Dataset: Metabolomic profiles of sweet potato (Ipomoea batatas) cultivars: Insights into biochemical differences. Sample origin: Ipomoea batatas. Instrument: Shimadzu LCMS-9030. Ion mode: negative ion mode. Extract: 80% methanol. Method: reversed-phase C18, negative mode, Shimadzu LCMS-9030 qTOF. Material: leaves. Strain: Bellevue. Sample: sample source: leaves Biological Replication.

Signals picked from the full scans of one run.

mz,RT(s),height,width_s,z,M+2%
312.8520,707,1.2e3,14,-,-
300.8326,707,1.1e3,21,-,-
326.8307,707,2.5e3,17,-,-
498.7845,708,1.1e3,13,-,-
334.8639,708,8.2e2,17,-,-
376.8514,709,1.1e3,22,-,-
335.8626,709,9.3e2,14,-,-
306.8684,709,1.2e3,13,-,-
395.7818,709,8.6e2,13,-,-
180.8994,709,2.0e3,25,-,-
396.7892,709,1.5e3,15,-,-
424.7842,710,2.5e3,17,-,-
554.7203,710,1.9e3,16,-,-
310.8641,710,1.1e3,17,-,-
264.8744,710,1.4e3,13,-,-
252.8297,710,1.2e3,15,-,-
414.7551,710,1.0e3,18,-,-
262.8585,710,2.1e3,16,-,-
453.7874,711,8.7e2,15,-,-
307.8572,711,1.9e3,30,-,-
352.8543,711,8.8e2,18,-,-
424.8188,712,1.2e3,3,-,-
312.8533,713,1.1e3,4,-,-
340.8360,713,2.2e3,22,-,-
492.7719,714,1.1e3,6,-,-
196.8859,717,1.5e3,1,-,-
338.8614,717,1.0e3,4,-,-
264.8746,718,1.1e3,9,-,-
196.8891,720,1.4e3,11,-,-
310.8639,723,8.5e2,5,-,-
